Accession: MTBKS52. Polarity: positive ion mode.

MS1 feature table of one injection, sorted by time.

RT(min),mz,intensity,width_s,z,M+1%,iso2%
13.68,138.976,1.1e1,5,-,-,-
13.68,101.006,9.1e0,4,-,-,-
13.68,113.521,6.1e0,6,-,-,-
13.68,110.925,4.1e0,5,-,-,-
13.69,270.101,1.4e1,7,-,-,-
13.69,161.974,1.0e1,4,-,-,-
13.70,539.192,2.5e1,8,-,-,-
13.70,178.982,6.6e0,6,-,-,-
13.70,707.501,5.1e0,7,-,-,-
13.71,483.281,2.2e1,7,-,-,-
13.72,124.962,6.1e0,5,-,-,-
13.72,447.254,2.8e1,12,-,-,-
13.72,223.993,2.3e1,10,-,-,-
13.72,165.989,2.0e1,9,-,-,-
13.72,539.207,1.8e1,5,-,-,-
13.72,100.015,1.7e1,6,-,-,-
13.72,117.969,1.0e1,5,-,-,-
13.74,245.882,1.8e1,6,-,-,-
13.74,102.509,3.0e0,3,-,-,-
13.75,113.960,1.2e1,4,-,-,-
13.75,452.418,7.1e0,4,-,-,-
13.75,149.954,5.1e0,6,-,-,-
13.76,465.259,3.6e1,3,-,-,-
13.76,158.966,2.9e1,5,-,-,-
13.77,242.890,5.1e0,5,-,-,-
13.77,131.531,5.1e0,6,-,-,-
13.78,524.379,9.1e0,5,-,-,-
13.78,312.260,1.3e1,3,-,-,-
13.78,101.510,1.1e1,4,-,-,-
13.79,101.071,1.7e1,9,-,-,-
13.79,138.986,9.1e0,5,-,-,-
13.80,113.016,3.1e1,37,-,-,-
13.81,145.959,2.6e1,17,-,-,-
13.81,790.617,1.2e1,6,-,-,-
13.81,338.356,7.5e0,6,-,-,-
13.82,417.248,1.5e1,6,-,-,-
13.82,790.582,1.4e1,6,-,-,-
13.83,258.911,9.9e0,5,-,-,-
13.83,408.356,8.1e0,4,-,-,-
13.83,141.957,2.5e1,8,-,-,-
13.83,707.500,1.3e1,4,-,-,-
13.83,746.571,1.0e1,3,-,-,-
13.83,313.913,9.1e0,5,-,-,-
13.84,110.021,2.0e1,6,-,-,-
13.84,101.956,5.1e0,3,-,-,-
13.84,685.531,4.1e0,6,-,-,-
13.85,158.962,2.2e1,6,-,-,-
13.85,101.011,1.2e1,8,-,-,-
13.85,101.507,1.2e1,12,-,-,-
13.85,286.906,1.0e1,5,-,-,-
13.85,429.322,8.1e0,4,-,-,-
13.86,102.507,5.1e0,7,-,-,-
13.87,102.132,1.1e1,4,-,-,-
13.88,128.957,8.1e0,5,-,-,-
13.88,112.085,7.1e0,4,-,-,-
13.88,492.452,4.1e0,5,-,-,-
13.89,100.013,1.9e1,5,-,-,-
13.89,245.888,2.3e1,5,-,-,-
13.89,337.276,1.1e1,6,-,-,-
13.89,465.259,7.9e0,4,-,-,-
13.89,110.519,5.1e0,4,-,-,-
13.90,113.963,1.3e1,8,-,-,-
13.90,138.978,1.2e1,6,-,-,-
13.90,795.540,8.1e0,6,-,-,-
13.90,112.968,6.1e0,4,-,-,-
13.91,452.407,1.1e1,4,-,-,-
13.93,182.965,2.8e1,5,-,-,-
13.93,142.991,2.1e1,4,-,-,-
13.93,161.978,7.1e0,6,-,-,-
13.93,125.961,6.1e0,4,-,-,-
13.94,137.968,1.3e1,4,-,-,-
13.94,101.512,1.0e1,3,-,-,-
13.95,113.965,1.3e1,5,-,-,-
13.95,114.015,1.1e1,8,-,-,-
13.96,256.912,1.2e1,5,-,-,-
13.96,100.958,9.1e0,13,-,-,-
13.98,141.986,2.9e1,6,-,-,-
13.98,707.481,4.1e0,3,-,-,-
13.98,111.915,3.0e0,4,-,-,-
13.99,790.562,8.1e0,4,-,-,-
14.00,102.130,1.0e1,4,-,-,-
14.00,113.510,6.1e0,6,-,-,-
14.01,141.960,2.5e1,9,-,-,-
14.01,113.962,1.2e1,3,-,-,-
14.02,125.977,8.9e0,4,-,-,-
14.03,702.550,8.1e0,4,-,-,-
14.04,156.990,1.2e1,5,-,-,-
14.04,575.420,9.1e0,6,-,-,-
14.05,614.508,1.2e1,4,-,-,-
14.05,117.963,1.2e1,5,-,-,-
14.05,494.172,9.1e0,4,-,-,-
14.05,464.113,3.0e0,3,-,-,-
14.05,114.014,7.1e0,2,-,-,-
14.06,144.989,1.5e1,5,-,-,-
14.07,101.071,2.4e1,8,-,-,-
14.09,271.105,1.4e1,5,-,-,-
14.09,702.536,1.3e1,6,-,-,-
14.09,101.007,1.0e1,2,-,-,-
14.09,147.946,6.1e0,5,-,-,-
14.10,158.965,2.1e1,6,-,-,-
14.10,335.157,1.8e1,5,-,-,-
14.10,144.985,1.2e1,3,-,-,-
14.10,290.608,8.1e0,6,-,-,-
14.10,284.917,3.0e1,3,-,-,-
14.10,746.577,1.0e1,5,-,-,-
14.11,110.016,1.4e1,4,-,-,-
14.11,101.968,4.2e0,5,-,-,-
14.11,159.978,4.1e0,6,-,-,-
14.11,111.945,3.0e0,7,-,-,-
14.12,113.967,1.7e1,5,-,-,-
14.12,161.973,6.1e0,7,-,-,-
14.13,110.020,2.6e1,16,-,-,-
14.13,505.255,2.4e1,6,-,-,-
14.13,101.506,1.3e1,9,-,-,-
14.14,223.994,2.5e1,10,-,-,-
14.14,377.322,7.1e0,4,-,-,-
14.15,244.878,1.1e1,6,-,-,-
14.16,161.973,6.1e0,7,-,-,-
14.16,241.886,2.3e1,3,-,-,-
14.16,733.458,1.8e1,4,-,-,-
14.16,389.831,4.1e0,5,-,-,-
14.17,540.541,5.1e0,5,-,-,-
14.17,622.613,5.1e0,5,-,-,-
14.18,100.012,2.0e1,37,-,-,-
14.18,178.990,7.1e0,4,-,-,-
14.19,539.191,3.6e1,12,-,-,-
14.19,578.212,6.1e0,4,-,-,-
14.20,270.097,3.1e1,9,-,-,-
14.20,145.959,2.1e1,4,-,-,-
14.20,142.991,1.7e1,6,-,-,-
14.20,487.361,1.2e1,7,-,-,-
14.20,617.421,1.2e1,3,-,-,-
14.20,102.125,9.1e0,7,-,-,-
14.20,182.190,6.1e0,5,-,-,-
14.20,417.237,6.1e0,6,-,-,-
14.21,112.518,3.8e1,51,1,16,-
14.21,101.010,1.3e1,6,-,-,-
14.21,114.014,8.1e0,4,-,-,-
14.21,552.544,7.1e0,2,-,-,-
14.22,711.477,3.1e1,11,-,-,-
14.22,570.468,1.6e1,12,-,-,-
14.22,113.517,7.1e0,4,-,-,-
14.22,649.397,6.1e0,3,-,-,-
14.23,505.263,3.2e1,7,-,-,-
14.23,483.275,1.5e1,6,-,-,-
14.23,639.141,1.1e1,4,-,-,-
14.23,128.955,8.0e0,6,-,-,-
14.23,442.429,6.1e0,3,-,-,-
14.23,271.190,5.1e0,4,-,-,-
14.24,311.261,3.4e1,12,-,-,-
14.24,223.989,2.6e1,7,-,-,-
14.24,144.986,1.5e1,7,-,-,-
14.24,252.868,4.1e0,4,-,-,-
14.25,110.019,1.6e1,11,-,-,-
14.25,112.961,8.2e0,5,-,-,-
14.26,145.955,2.5e1,3,-,-,-
14.26,728.502,1.7e1,10,1,59,-
14.26,634.420,1.7e1,4,-,-,-
14.26,290.620,1.2e1,8,-,-,-
14.26,663.449,9.1e0,2,-,-,-
14.26,147.948,6.0e0,6,-,-,-
14.27,466.269,3.7e1,15,-,-,-
14.27,599.416,3.3e1,5,-,-,-
14.27,616.415,2.7e1,8,-,-,-
14.27,600.406,1.6e1,5,-,-,-
14.27,114.019,1.2e1,5,-,-,-
14.27,488.350,7.3e0,3,-,-,-
14.27,526.423,1.8e1,3,-,-,-
14.27,256.908,1.6e1,4,-,-,-
14.27,102.130,1.2e1,11,-,-,-
14.27,224.988,9.1e0,4,-,-,-
14.28,633.410,4.2e1,4,-,-,-
14.28,101.074,1.9e1,4,-,-,-
14.28,125.971,1.2e1,5,-,-,-
14.28,117.963,1.2e1,9,-,-,-
14.28,258.904,8.1e0,6,-,-,-
14.28,384.701,7.1e0,7,-,-,-
14.28,113.959,6.1e0,3,-,-,-
14.29,448.265,3.1e1,4,-,-,-
14.30,615.415,2.2e1,5,-,-,-
14.30,433.240,1.0e1,5,-,-,-
14.30,417.246,5.1e0,4,-,-,-
14.30,716.224,4.1e0,3,-,-,-
14.31,141.984,4.0e1,5,-,-,-
14.31,115.965,3.5e1,3,-,-,-
14.31,101.012,1.5e1,5,-,-,-
14.31,156.990,1.1e1,7,-,-,-
14.31,452.403,1.0e1,4,-,-,-
14.31,113.520,6.1e0,4,-,-,-
14.31,101.958,4.2e0,4,-,-,-
14.32,101.071,2.2e1,4,-,-,-
14.32,634.420,1.8e1,4,1,39,-
14.32,540.192,1.4e1,4,-,-,-
14.32,438.388,7.1e0,10,-,-,-
14.33,270.100,2.9e1,4,-,-,-
14.34,101.507,1.0e1,12,-,-,-
14.34,619.434,9.1e0,5,-,-,-
14.35,223.994,3.0e1,6,-,-,-
14.35,443.327,1.3e1,5,-,-,-
14.37,113.018,3.4e1,27,-,-,-
